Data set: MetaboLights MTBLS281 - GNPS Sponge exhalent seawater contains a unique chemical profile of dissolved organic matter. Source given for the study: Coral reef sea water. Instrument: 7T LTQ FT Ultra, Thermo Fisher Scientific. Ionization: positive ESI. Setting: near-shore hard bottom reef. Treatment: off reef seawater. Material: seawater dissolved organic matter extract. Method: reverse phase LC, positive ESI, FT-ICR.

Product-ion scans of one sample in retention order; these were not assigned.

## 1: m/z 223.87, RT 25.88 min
- 97.9694[9]
- 136.0932[11]
- 136.9101[9]
- 163.0565[35]
- 164.1309[24]
- 165.1280[40]
- 166.1355[12]
- 168.0695[15]
- 177.0376[31]
- 178.0163[14]
- 179.0949[33]
- 179.9594[19]
- 180.9258[24]
- 182.2078[27]
- 182.8857[61]
- 192.0431[11]
- 195.0526[32]
- 196.1380[12]
- 205.0828[100]
- 206.0705[97]
- 207.1260[32]
- 208.0019[10]

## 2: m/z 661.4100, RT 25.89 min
- 296.1661[15]
- 473.0683[14]
- 499.2918[13]
- 501.3056[14]
- 533.4669[27]
- 541.4525[14]
- 543.2889[23]
- 548.4070[37]
- 561.2509[14]
- 593.0923[19]
- 599.1385[18]
- 601.5008[15]
- 603.5844[19]
- 614.9175[21]
- 616.0922[16]
- 617.2836[21]
- 618.1172[23]
- 624.6617[13]
- 625.3591[44]
- 633.3599[20]
- 643.4619[100]
- 644.2842[57]

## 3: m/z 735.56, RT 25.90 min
- 365.4436[32]
- 386.1356[22]
- 426.9642[29]
- 437.1482[33]
- 438.5363[32]
- 486.0043[24]
- 507.4785[24]
- 509.5665[34]
- 593.0609[21]
- 606.9548[31]
- 620.0084[26]
- 654.8505[31]
- 666.9734[30]
- 670.7324[22]
- 673.3670[30]
- 675.5022[32]
- 688.9723[57]
- 691.3316[20]
- 696.9858[23]
- 699.2435[52]
- 717.0563[100]
- 718.0156[24]

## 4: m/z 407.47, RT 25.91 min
- 235.0646[13]
- 237.0029[8]
- 279.0789[12]
- 282.0711[12]
- 298.0920[11]
- 319.1089[10]
- 333.3354[9]
- 344.0492[11]
- 347.2625[19]
- 348.2527[20]
- 349.1762[12]
- 361.2639[21]
- 362.2449[12]
- 363.1943[18]
- 364.2715[9]
- 371.3298[14]
- 376.3791[12]
- 377.1384[12]
- 380.1691[11]
- 389.1020[100]
- 390.1599[68]
- 392.3296[10]

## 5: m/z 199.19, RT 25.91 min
- 80.9780[25]
- 82.0999[9]
- 83.0025[19]
- 84.1161[8]
- 97.0727[22]
- 98.0346[22]
- 109.1259[6]
- 110.9082[9]
- 112.1448[8]
- 121.9528[15]
- 129.0030[7]
- 140.0591[13]
- 142.9997[14]
- 153.0496[20]
- 157.0320[31]
- 158.1561[8]
- 159.1578[9]
- 171.1193[20]
- 178.1393[6]
- 181.0421[100]
- 182.1968[11]
- 184.1442[15]

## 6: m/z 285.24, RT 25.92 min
- 138.9815[4]
- 186.9720[5]
- 203.1380[5]
- 214.1319[4]
- 217.0112[9]
- 225.9966[11]
- 227.1823[6]
- 228.0322[10]
- 228.9538[7]
- 235.2579[4]
- 239.1670[6]
- 240.1964[13]
- 241.2442[10]
- 242.0772[5]
- 243.1059[17]
- 249.0303[8]
- 253.0837[100]
- 257.1752[16]
- 267.0934[88]
- 268.1921[35]
- 270.2141[7]
- 271.2130[6]

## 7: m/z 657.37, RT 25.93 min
- 243.2353[4]
- 336.9615[6]
- 347.2310[6]
- 364.2285[6]
- 453.8901[4]
- 461.2212[9]
- 489.4257[6]
- 537.3060[5]
- 549.9036[5]
- 553.2729[8]
- 572.6219[4]
- 574.8750[5]
- 577.4777[4]
- 597.2742[7]
- 611.1519[10]
- 613.0865[6]
- 621.3823[5]
- 629.3619[7]
- 637.6580[5]
- 639.1768[25]
- 640.3901[5]
- 657.3687[100]

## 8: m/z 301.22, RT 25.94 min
- 162.9916[11]
- 185.1824[8]
- 213.0459[11]
- 216.1727[8]
- 217.1263[6]
- 219.0678[45]
- 223.2083[8]
- 228.1798[11]
- 232.9400[8]
- 239.1998[9]
- 241.1291[15]
- 243.0905[7]
- 245.2653[9]
- 255.0789[15]
- 257.0519[8]
- 259.2258[22]
- 260.1567[6]
- 269.0586[8]
- 273.1563[33]
- 282.1541[7]
- 283.0580[100]
- 284.2119[37]

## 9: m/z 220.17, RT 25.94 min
- 111.1327[6]
- 114.1149[13]
- 122.0270[6]
- 141.9005[7]
- 150.0308[5]
- 159.9375[13]
- 161.0973[12]
- 161.8954[7]
- 164.0473[5]
- 173.9994[18]
- 175.1891[6]
- 176.0119[10]
- 177.0560[11]
- 178.0285[27]
- 178.9817[23]
- 190.1692[7]
- 191.1803[12]
- 192.1178[26]
- 202.1234[100]
- 203.0928[37]
- 204.1743[21]
- 205.1545[10]

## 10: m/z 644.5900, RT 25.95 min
- 305.3370[23]
- 325.3054[25]
- 332.8925[19]
- 351.3136[27]
- 405.9834[20]
- 411.1289[17]
- 431.6807[21]
- 454.3239[19]
- 475.0668[15]
- 483.4196[21]
- 498.2968[23]
- 516.1036[20]
- 540.3666[16]
- 576.9203[16]
- 579.9435[41]
- 582.3660[18]
- 600.9385[32]
- 608.4235[50]
- 616.2403[20]
- 621.3494[15]
- 626.2180[95]
- 627.0861[100]

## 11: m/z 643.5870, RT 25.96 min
- 313.0511[7]
- 317.2711[9]
- 329.1416[8]
- 345.1065[19]
- 385.1067[8]
- 409.2257[7]
- 423.2765[8]
- 445.0640[13]
- 469.2213[8]
- 474.5327[8]
- 499.9209[14]
- 545.4960[8]
- 555.0765[13]
- 570.3490[8]
- 583.2126[8]
- 584.7307[19]
- 585.3193[8]
- 598.5423[7]
- 599.5543[7]
- 600.3385[11]
- 625.1545[100]
- 626.2327[31]

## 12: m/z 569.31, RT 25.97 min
- 208.2252[12]
- 400.4080[16]
- 401.2677[15]
- 409.2241[11]
- 427.2607[12]
- 439.4027[12]
- 441.2143[14]
- 449.2770[19]
- 498.4173[16]
- 500.4695[22]
- 501.1560[21]
- 507.3651[30]
- 523.3095[12]
- 525.3143[20]
- 526.4168[23]
- 528.1544[13]
- 533.1841[34]
- 536.8973[17]
- 540.8666[19]
- 550.4949[36]
- 551.2404[100]
- 552.2144[42]

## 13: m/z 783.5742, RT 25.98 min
- 299.0735[63]
- 355.2098[67]
- 392.1823[55]
- 405.4780[48]
- 463.2095[63]
- 465.8453[58]
- 495.2622[98]
- 530.5416[54]
- 546.1846[44]
- 553.4446[65]
- 580.4095[50]
- 601.0485[63]
- 603.8066[73]
- 655.3051[59]
- 658.2314[54]
- 668.6917[100]
- 685.5844[49]
- 723.5170[43]
- 751.6289[47]
- 755.3817[50]
- 765.2869[54]
- 766.3596[67]

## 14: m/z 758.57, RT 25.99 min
- 364.2532[22]
- 383.0421[37]
- 408.8032[34]
- 425.2194[24]
- 460.4481[19]
- 464.4867[24]
- 473.1734[25]
- 500.1446[18]
- 602.0959[38]
- 613.4199[29]
- 633.1497[20]
- 639.5278[28]
- 645.7045[39]
- 690.9088[46]
- 696.2770[26]
- 697.3207[37]
- 714.4052[100]
- 715.2093[27]
- 716.9277[29]
- 723.1440[35]
- 740.0719[88]
- 741.2458[50]

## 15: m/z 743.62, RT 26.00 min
- 353.2128[43]
- 396.1831[38]
- 455.3975[59]
- 464.1650[91]
- 526.2575[83]
- 533.2165[43]
- 542.7874[47]
- 571.6068[46]
- 587.2347[60]
- 615.2117[68]
- 642.4751[45]
- 660.7117[72]
- 667.0617[38]
- 680.6785[85]
- 683.1517[82]
- 685.1553[47]
- 698.9767[100]
- 699.8134[40]
- 712.4962[58]
- 725.4292[45]
- 726.7977[38]
- 731.7422[31]

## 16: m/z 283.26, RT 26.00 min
- 135.0562[14]
- 152.9149[5]
- 195.0228[7]
- 209.2175[7]
- 211.1449[7]
- 212.2196[5]
- 219.1119[5]
- 223.1795[9]
- 224.2057[11]
- 227.1067[5]
- 233.1021[10]
- 237.0983[29]
- 238.1904[10]
- 239.0531[6]
- 240.0260[12]
- 241.0674[18]
- 247.2836[16]
- 255.1407[22]
- 256.1109[12]
- 265.1655[100]
- 266.1370[23]
- 268.2168[9]

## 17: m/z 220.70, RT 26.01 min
- 136.0912[7]
- 146.8687[7]
- 150.1322[14]
- 152.1709[7]
- 160.0970[7]
- 160.9676[9]
- 162.0047[16]
- 162.9953[10]
- 165.0901[9]
- 174.1454[18]
- 175.9706[24]
- 176.9552[30]
- 178.0429[43]
- 179.1030[20]
- 190.1734[8]
- 191.1446[8]
- 192.0289[23]
- 193.1348[12]
- 202.1197[100]
- 203.0042[63]
- 204.2175[35]
- 205.0541[8]

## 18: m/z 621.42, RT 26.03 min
- 311.0830[9]
- 343.1313[15]
- 357.0456[9]
- 421.3360[12]
- 447.3116[23]
- 463.3654[11]
- 464.9835[9]
- 478.3436[21]
- 493.5451[17]
- 501.3435[10]
- 504.5026[11]
- 536.4636[10]
- 540.9036[11]
- 560.6981[22]
- 563.5176[17]
- 565.2418[28]
- 575.1556[12]
- 576.0247[12]
- 577.4642[12]
- 580.1548[14]
- 603.2381[100]
- 604.2626[24]

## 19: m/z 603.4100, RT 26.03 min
- 287.1794[13]
- 315.1466[16]
- 375.2674[88]
- 376.0887[25]
- 409.1666[13]
- 417.2522[16]
- 421.1761[15]
- 475.2971[12]
- 487.2780[22]
- 499.3357[15]
- 515.2517[23]
- 535.1245[26]
- 539.3659[13]
- 549.4540[14]
- 557.1019[17]
- 558.2375[22]
- 558.9473[33]
- 559.6706[17]
- 561.4918[25]
- 584.5826[21]
- 585.3345[100]
- 586.2430[56]

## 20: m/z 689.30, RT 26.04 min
- 271.0379[23]
- 331.1555[24]
- 335.0662[26]
- 385.8581[53]
- 391.7077[33]
- 402.3039[26]
- 411.0732[23]
- 422.0271[23]
- 543.3088[23]
- 561.0535[41]
- 600.2313[22]
- 615.2012[36]
- 627.3074[31]
- 629.3384[37]
- 645.2495[33]
- 652.3834[31]
- 653.4972[24]
- 661.4045[32]
- 666.8836[40]
- 670.6181[69]
- 671.3738[100]
- 672.0656[26]

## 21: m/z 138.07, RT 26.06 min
- 72.0515[2]
- 81.8990[10]
- 84.0343[6]
- 95.9652[100]
- 105.0332[5]
- 109.0338[6]
- 109.9515[48]
- 119.8730[21]
- 121.0329[19]
- 123.1119[4]

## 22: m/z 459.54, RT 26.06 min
- 332.3346[10]
- 346.1281[7]
- 354.0661[5]
- 356.0524[5]
- 357.2982[5]
- 358.1317[5]
- 370.3763[5]
- 372.3762[5]
- 375.1024[5]
- 377.0090[7]
- 391.2520[6]
- 398.9807[7]
- 400.2321[8]
- 402.1268[6]
- 413.3403[16]
- 414.2211[6]
- 415.2742[36]
- 416.3330[18]
- 423.2399[20]
- 431.1934[11]
- 441.3262[100]
- 442.2007[33]

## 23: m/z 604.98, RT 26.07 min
- 352.2282[14]
- 375.1916[20]
- 376.1912[30]
- 413.1601[13]
- 478.2024[13]
- 487.1982[40]
- 516.3644[24]
- 525.1647[13]
- 532.1967[14]
- 545.2675[100]
- 547.2744[28]
- 549.1693[13]
- 558.3499[27]
- 560.1889[39]
- 561.2147[77]
- 562.3804[25]
- 567.0347[12]
- 569.2868[77]
- 577.2054[29]
- 586.1908[87]
- 587.2271[94]
- 588.1981[15]

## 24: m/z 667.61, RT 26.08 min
- 247.0221[34]
- 292.0136[24]
- 365.1371[34]
- 379.0335[24]
- 380.0330[30]
- 399.3394[25]
- 423.8981[26]
- 471.4535[24]
- 501.9660[33]
- 539.3413[33]
- 551.4870[36]
- 584.7941[34]
- 598.8710[24]
- 606.8448[25]
- 608.9302[56]
- 620.8857[42]
- 623.3923[66]
- 624.3773[47]
- 635.1816[43]
- 640.2717[41]
- 649.2396[60]
- 650.2079[100]

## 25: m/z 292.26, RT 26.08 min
- 176.0486[2]
- 178.1550[3]
- 207.0903[2]
- 216.1783[3]
- 218.2164[3]
- 219.1054[100]
- 222.2332[4]
- 231.0738[4]
- 232.1813[4]
- 234.1495[2]
- 246.1221[12]
- 247.0987[9]
- 248.1726[6]
- 249.0717[3]
- 250.2260[9]
- 251.0860[2]
- 257.0546[2]
- 264.0153[11]
- 265.0833[4]
- 274.1319[36]
- 275.0545[18]
- 277.2918[2]

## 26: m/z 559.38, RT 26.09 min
- 302.2008[2]
- 331.2316[7]
- 345.0885[2]
- 353.2341[2]
- 371.0809[2]
- 387.1731[3]
- 413.2199[2]
- 430.8967[2]
- 479.0016[2]
- 497.3578[3]
- 501.1648[5]
- 513.4257[2]
- 514.0178[2]
- 515.2914[6]
- 517.3730[2]
- 523.2064[4]
- 524.3125[2]
- 540.4968[2]
- 541.0491[15]
- 542.0550[7]
- 543.1487[4]
- 559.3844[100]

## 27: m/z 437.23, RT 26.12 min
- 232.0597[7]
- 283.1133[8]
- 307.1907[8]
- 309.0740[6]
- 338.3766[10]
- 357.1393[6]
- 363.0848[8]
- 369.9350[8]
- 376.1613[6]
- 377.1945[10]
- 378.3611[13]
- 379.2433[7]
- 383.0493[7]
- 391.2058[8]
- 393.1502[39]
- 394.1982[7]
- 401.0198[15]
- 402.2106[7]
- 405.2144[11]
- 418.3063[20]
- 419.1079[100]
- 420.1626[32]

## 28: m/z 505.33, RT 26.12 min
- 250.1033[11]
- 265.0642[9]
- 332.3462[10]
- 361.1048[9]
- 377.3678[11]
- 385.2063[15]
- 386.8928[12]
- 411.2476[11]
- 417.4076[10]
- 436.9306[17]
- 443.1213[17]
- 445.3323[22]
- 447.1732[34]
- 458.9102[14]
- 459.6625[11]
- 461.1350[39]
- 462.2563[13]
- 469.1619[30]
- 473.1236[13]
- 477.2145[30]
- 487.2733[100]
- 488.1900[36]

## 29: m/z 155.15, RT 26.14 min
- 72.9237[100]
- 113.9249[23]
- 119.0150[2]
- 127.0628[3]
- 136.9874[10]
- 137.9364[4]

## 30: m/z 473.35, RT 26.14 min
- 267.2849[3]
- 275.2530[4]
- 281.1198[4]
- 293.2088[3]
- 304.2308[3]
- 353.3082[3]
- 365.1325[3]
- 384.7877[3]
- 385.3583[6]
- 401.2181[4]
- 413.2632[84]
- 414.1535[4]
- 415.1239[3]
- 427.3586[11]
- 429.2437[13]
- 431.2113[100]
- 437.4166[5]
- 445.2233[11]
- 454.4240[8]
- 455.1215[41]
- 455.8549[4]
- 456.4131[20]

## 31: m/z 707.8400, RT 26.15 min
- 441.2101[17]
- 446.3092[14]
- 449.0556[13]
- 500.9939[11]
- 507.4284[23]
- 533.4789[15]
- 555.3171[26]
- 579.5447[28]
- 598.3967[13]
- 635.5201[20]
- 637.4620[12]
- 642.9805[15]
- 647.2007[25]
- 661.2670[22]
- 663.4206[48]
- 664.1063[24]
- 670.8821[15]
- 671.6323[22]
- 675.2731[15]
- 688.8607[29]
- 689.4313[100]
- 690.4953[45]

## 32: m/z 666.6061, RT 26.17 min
- 283.8167[18]
- 377.9901[12]
- 379.2024[15]
- 416.9782[26]
- 444.2498[13]
- 451.3086[15]
- 463.2428[19]
- 521.3708[37]
- 538.4651[14]
- 564.3099[15]
- 566.4525[14]
- 587.3107[20]
- 602.3126[51]
- 609.8018[18]
- 621.4004[24]
- 622.2383[40]
- 630.2457[42]
- 631.3393[22]
- 638.4904[17]
- 639.3808[17]
- 648.3076[100]
- 649.2075[94]

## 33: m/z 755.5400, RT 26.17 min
- 403.0852[4]
- 408.2467[2]
- 421.0789[2]
- 422.3166[2]
- 439.2319[3]
- 441.2672[2]
- 512.1675[2]
- 560.5540[2]
- 571.5014[2]
- 572.3899[17]
- 593.7386[3]
- 597.5357[2]
- 623.2288[2]
- 695.3280[19]
- 696.4891[100]
- 710.9043[2]
- 711.6393[3]
- 712.4774[3]
- 717.3533[2]
- 719.4103[5]
- 736.9664[6]
- 737.5398[4]

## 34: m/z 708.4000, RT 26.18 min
- 254.1649[19]
- 259.0834[12]
- 343.0604[14]
- 406.2010[12]
- 475.2432[12]
- 485.3151[14]
- 486.5872[14]
- 504.4465[17]
- 545.4489[13]
- 552.2831[12]
- 582.1393[14]
- 610.6553[14]
- 638.2568[15]
- 645.2219[20]
- 649.3252[12]
- 662.1401[17]
- 663.2106[23]
- 664.3581[17]
- 672.3915[100]
- 680.4480[13]
- 690.1964[48]
- 690.9685[14]

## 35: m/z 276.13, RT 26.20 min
- 145.1102[5]
- 148.1511[5]
- 150.1363[6]
- 198.2447[5]
- 204.1212[10]
- 205.0862[6]
- 206.1811[6]
- 214.0023[7]
- 215.1370[4]
- 216.1501[14]
- 216.9493[6]
- 218.0430[7]
- 219.2014[6]
- 230.1317[18]
- 232.0550[14]
- 233.2545[5]
- 234.1422[6]
- 247.1539[6]
- 248.2393[16]
- 255.2225[4]
- 258.0987[100]
- 259.1673[19]

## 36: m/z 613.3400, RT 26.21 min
- 231.2448[13]
- 389.2299[13]
- 404.7029[22]
- 421.6555[13]
- 428.6936[14]
- 442.7465[18]
- 459.2724[15]
- 533.2455[11]
- 544.5276[20]
- 545.2378[28]
- 555.1470[15]
- 556.3537[20]
- 567.2504[18]
- 569.5126[52]
- 571.3492[29]
- 576.9650[27]
- 583.4857[20]
- 585.1304[43]
- 586.3618[11]
- 594.5983[39]
- 595.2308[100]
- 596.2557[24]

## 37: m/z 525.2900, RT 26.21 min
- 289.0935[8]
- 355.3314[6]
- 375.1320[8]
- 393.1929[11]
- 397.1991[11]
- 425.4663[9]
- 427.3644[8]
- 453.2477[19]
- 456.8614[9]
- 463.1218[15]
- 469.4452[8]
- 479.2591[9]
- 481.1936[19]
- 482.1585[7]
- 489.0900[9]
- 490.1482[8]
- 492.9793[8]
- 494.1086[7]
- 497.1152[9]
- 506.2117[6]
- 507.2299[100]
- 508.3539[34]

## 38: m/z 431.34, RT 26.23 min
- 283.3203[3]
- 304.0070[2]
- 318.0652[3]
- 341.1709[3]
- 349.2578[3]
- 363.1833[3]
- 371.3542[3]
- 372.2838[6]
- 373.1758[6]
- 375.2662[3]
- 385.1888[5]
- 386.3759[2]
- 387.2817[8]
- 388.3338[8]
- 389.2923[5]
- 395.1251[5]
- 399.2557[3]
- 400.1483[3]
- 403.2253[9]
- 413.1629[100]
- 414.1346[19]
- 415.1205[6]

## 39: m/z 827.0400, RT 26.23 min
- 337.2859[29]
- 352.2677[66]
- 401.1419[31]
- 443.1144[58]
- 445.3420[26]
- 462.1623[31]
- 501.1513[25]
- 544.1748[54]
- 557.1819[24]
- 621.3742[40]
- 664.7556[33]
- 669.4194[34]
- 699.0714[51]
- 730.9820[24]
- 739.9797[25]
- 765.4275[90]
- 768.3397[26]
- 783.4386[66]
- 790.3799[66]
- 808.1005[41]
- 808.7349[100]
- 809.3239[43]

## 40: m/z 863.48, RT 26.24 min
- 304.3095[33]
- 399.2331[32]
- 403.4021[27]
- 409.1375[26]
- 425.1656[31]
- 459.5233[69]
- 488.8307[40]
- 495.2824[44]
- 515.1884[100]
- 516.0039[29]
- 519.4804[26]
- 532.8174[30]
- 543.6185[26]
- 547.3362[44]
- 575.5209[63]
- 801.3449[25]
- 817.4009[87]
- 819.5768[56]
- 820.5917[40]
- 826.8995[32]
- 834.9158[32]
- 845.1232[77]

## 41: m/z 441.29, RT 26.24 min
- 278.9686[8]
- 302.1313[8]
- 313.1154[9]
- 321.2769[10]
- 359.2614[9]
- 368.3631[15]
- 369.1578[11]
- 379.1587[10]
- 381.0702[26]
- 382.0695[16]
- 383.3004[9]
- 395.1417[10]
- 397.2586[29]
- 398.0125[12]
- 405.2480[21]
- 411.0703[9]
- 412.2598[8]
- 413.2682[8]
- 414.4515[9]
- 422.2648[16]
- 423.1947[100]
- 424.1859[55]

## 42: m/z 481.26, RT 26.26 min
- 294.9756[8]
- 346.0739[8]
- 365.3035[7]
- 378.2491[10]
- 399.3069[7]
- 407.1094[8]
- 410.1679[10]
- 413.1844[7]
- 421.3607[7]
- 422.4069[9]
- 435.2821[12]
- 436.3036[14]
- 437.3094[41]
- 438.1942[13]
- 445.2030[15]
- 450.3423[7]
- 453.2250[9]
- 454.4631[8]
- 460.1245[7]
- 462.2900[29]
- 463.1580[100]
- 464.1262[41]

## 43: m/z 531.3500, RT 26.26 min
- 331.2502[16]
- 335.1695[11]
- 390.3766[11]
- 402.2609[12]
- 415.2746[17]
- 427.3581[12]
- 452.2410[12]
- 463.2088[20]
- 469.4568[10]
- 470.2252[9]
- 471.2020[17]
- 473.1407[9]
- 474.3576[12]
- 485.1338[19]
- 487.3312[15]
- 488.1813[28]
- 495.3877[20]
- 501.4073[18]
- 503.3494[13]
- 504.1299[12]
- 513.0964[100]
- 514.3495[24]

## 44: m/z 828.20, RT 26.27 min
- 346.1405[32]
- 418.3836[29]
- 440.1205[61]
- 467.0857[47]
- 468.4289[34]
- 512.2883[40]
- 527.0872[53]
- 533.1589[53]
- 633.4691[32]
- 651.3820[31]
- 655.2161[35]
- 656.3317[43]
- 717.0756[45]
- 725.6801[31]
- 745.4030[32]
- 765.4916[49]
- 769.2791[35]
- 783.9387[39]
- 791.4460[45]
- 805.6331[33]
- 809.5936[32]
- 810.4584[100]

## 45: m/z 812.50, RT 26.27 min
- 336.2099[18]
- 389.9697[10]
- 437.3435[13]
- 464.0273[9]
- 477.3486[9]
- 492.3390[9]
- 513.0963[8]
- 548.2498[9]
- 590.0828[8]
- 604.9244[9]
- 667.3810[11]
- 673.0054[8]
- 681.3376[11]
- 750.4902[10]
- 751.7161[15]
- 753.8395[17]
- 754.4271[100]
- 759.5057[7]
- 766.9017[10]
- 769.6544[12]
- 776.3190[17]
- 794.1585[79]

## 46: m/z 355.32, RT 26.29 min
- 197.1402[3]
- 273.0484[3]
- 281.1121[4]
- 283.0537[4]
- 293.1540[4]
- 295.1445[15]
- 296.1176[15]
- 298.0709[4]
- 309.1218[4]
- 310.1496[8]
- 311.1687[9]
- 312.1380[7]
- 313.1992[64]
- 314.1240[100]
- 319.0633[6]
- 323.1835[4]
- 327.1161[8]
- 328.2168[5]
- 331.1891[19]
- 332.0947[25]
- 337.1037[49]
- 338.0750[18]

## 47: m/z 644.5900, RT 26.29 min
- 302.2468[12]
- 371.1743[12]
- 376.0935[12]
- 483.0345[17]
- 486.7275[20]
- 505.8514[26]
- 516.2100[14]
- 541.2601[18]
- 546.4586[13]
- 555.3330[16]
- 557.1405[19]
- 577.3834[41]
- 586.5286[17]
- 588.5627[14]
- 597.8451[26]
- 599.8671[16]
- 601.1872[16]
- 608.1266[13]
- 626.1553[100]
- 627.0153[51]
- 627.5355[32]
- 628.7810[14]

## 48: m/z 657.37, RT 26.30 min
- 223.1116[15]
- 309.0909[56]
- 323.0496[21]
- 343.0663[26]
- 373.4325[17]
- 398.1520[19]
- 413.2153[17]
- 443.5385[20]
- 458.2729[18]
- 518.1910[23]
- 529.2363[49]
- 539.4168[33]
- 561.3819[16]
- 574.4879[15]
- 585.2629[20]
- 610.6405[25]
- 613.0923[53]
- 613.7425[14]
- 621.3286[18]
- 638.6759[58]
- 639.3888[100]
- 640.2181[36]

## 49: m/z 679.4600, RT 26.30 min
- 413.1790[23]
- 432.0532[11]
- 453.3953[13]
- 492.1505[13]
- 505.3808[16]
- 507.1067[12]
- 519.2458[12]
- 537.0078[11]
- 547.2931[17]
- 551.2238[28]
- 552.1005[18]
- 559.2441[18]
- 563.1169[20]
- 579.4037[12]
- 598.5324[11]
- 603.2175[14]
- 607.4486[20]
- 632.3893[12]
- 635.2928[28]
- 636.6099[18]
- 660.4592[29]
- 661.2515[100]

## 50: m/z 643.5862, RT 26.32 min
- 313.0953[14]
- 413.3753[14]
- 471.0121[12]
- 503.0460[13]
- 515.3287[36]
- 516.2079[25]
- 539.0157[31]
- 546.3070[13]
- 553.5306[28]
- 558.4032[17]
- 560.9707[21]
- 572.2995[15]
- 573.2263[13]
- 575.0764[13]
- 586.4642[21]
- 597.3809[22]
- 599.2466[39]
- 600.1150[17]
- 608.1305[22]
- 625.2488[88]
- 626.1957[100]
- 634.9079[13]

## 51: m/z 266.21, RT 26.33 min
- 126.0865[4]
- 140.1322[4]
- 145.9901[5]
- 148.0743[4]
- 164.0381[3]
- 166.1158[4]
- 178.0459[11]
- 189.1589[5]
- 202.2192[7]
- 206.2518[5]
- 207.0945[5]
- 220.1156[11]
- 222.0597[14]
- 224.2767[5]
- 225.0761[4]
- 233.9759[6]
- 236.1620[4]
- 238.1557[25]
- 239.0553[5]
- 248.0503[100]
- 248.9966[17]
- 251.1231[10]

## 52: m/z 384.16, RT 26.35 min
- 208.0931[5]
- 211.1191[9]
- 213.9865[5]
- 223.9094[5]
- 281.3076[7]
- 301.2927[7]
- 311.2314[8]
- 312.0156[10]
- 322.1164[8]
- 324.0225[6]
- 325.2107[7]
- 327.9791[9]
- 338.3623[8]
- 339.3733[8]
- 340.1732[20]
- 342.1493[7]
- 348.1135[11]
- 356.1576[12]
- 365.3351[7]
- 366.2059[100]
- 367.0357[19]
- 367.6991[5]

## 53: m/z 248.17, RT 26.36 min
- 151.0028[5]
- 152.1277[5]
- 160.0974[4]
- 161.0656[7]
- 162.1590[8]
- 166.1082[4]
- 175.0256[7]
- 176.2145[6]
- 177.9467[5]
- 188.2262[13]
- 189.0070[5]
- 192.0984[9]
- 202.1642[18]
- 203.0059[7]
- 204.1763[20]
- 205.0314[22]
- 206.1428[19]
- 206.9704[12]
- 220.2153[27]
- 230.1361[100]
- 231.0246[31]
- 233.0005[4]

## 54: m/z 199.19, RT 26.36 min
- 79.0985[8]
- 82.0966[20]
- 82.9981[25]
- 84.0113[15]
- 94.9871[12]
- 96.0061[8]
- 98.0263[26]
- 111.0704[32]
- 114.1038[9]
- 120.0394[7]
- 120.9756[9]
- 121.9631[15]
- 135.0911[15]
- 139.1691[30]
- 139.9829[13]
- 143.0793[24]
- 152.9993[40]
- 171.0287[42]
- 178.1715[14]
- 181.1298[100]
- 182.2086[35]
- 185.0647[11]

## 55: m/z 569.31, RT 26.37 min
- 328.2477[9]
- 365.2972[12]
- 380.9925[9]
- 393.0856[11]
- 420.2613[9]
- 447.4418[9]
- 459.3155[9]
- 465.3858[8]
- 497.5217[8]
- 507.2452[8]
- 508.5838[14]
- 510.1290[12]
- 522.6659[22]
- 523.4691[9]
- 525.4359[16]
- 526.1929[16]
- 532.6709[9]
- 533.3546[10]
- 537.1380[11]
- 550.2618[34]
- 551.1490[100]
- 552.6807[13]

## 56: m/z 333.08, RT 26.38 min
- 189.9843[5]
- 219.1636[5]
- 225.2757[5]
- 235.0923[6]
- 258.9682[5]
- 262.1917[5]
- 271.0692[8]
- 272.0641[5]
- 274.9288[5]
- 277.1782[6]
- 286.1990[7]
- 287.0484[21]
- 288.1044[16]
- 289.2145[19]
- 291.2093[5]
- 297.0909[13]
- 301.1927[8]
- 303.2243[7]
- 305.3329[16]
- 314.1741[43]
- 315.0750[100]
- 316.1541[18]

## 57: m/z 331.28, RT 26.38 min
- 227.0034[3]
- 245.0849[3]
- 257.2998[3]
- 259.0613[3]
- 270.3253[3]
- 271.1806[4]
- 272.2354[6]
- 274.1485[3]
- 285.1602[6]
- 286.1244[8]
- 287.1275[9]
- 288.2362[6]
- 289.1606[5]
- 295.2721[3]
- 296.2899[2]
- 299.0170[3]
- 300.2284[3]
- 303.1092[6]
- 303.9452[3]
- 313.0792[100]
- 314.1825[12]
- 316.2541[2]

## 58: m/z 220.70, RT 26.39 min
- 136.0580[12]
- 148.9954[9]
- 151.0706[9]
- 160.1588[8]
- 161.1595[14]
- 162.1732[21]
- 163.1478[21]
- 164.1884[18]
- 165.2058[8]
- 175.0084[10]
- 176.0785[25]
- 177.1646[19]
- 178.0950[24]
- 179.0307[28]
- 185.1520[9]
- 191.0157[7]
- 192.1216[49]
- 193.0604[19]
- 202.0738[74]
- 203.0894[100]
- 204.0673[32]
- 205.1047[12]

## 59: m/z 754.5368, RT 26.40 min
- 322.2808[2]
- 360.1218[2]
- 530.3714[2]
- 566.3423[4]
- 571.4929[17]
- 627.1555[2]
- 667.3425[2]
- 674.2271[4]
- 695.3329[100]
- 697.3829[2]
- 727.0484[2]
- 735.4958[3]
- 736.3123[7]
- 737.3021[3]

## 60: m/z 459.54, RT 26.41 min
- 318.1737[11]
- 331.2963[10]
- 339.0520[9]
- 343.1230[22]
- 347.2141[8]
- 356.8954[8]
- 383.1572[13]
- 386.2610[11]
- 396.3964[8]
- 397.2850[8]
- 399.2325[15]
- 400.2422[14]
- 401.1827[32]
- 413.1203[15]
- 414.3316[15]
- 415.1314[41]
- 416.1952[10]
- 423.1760[21]
- 431.2264[19]
- 432.0390[16]
- 441.1414[100]
- 442.1594[63]
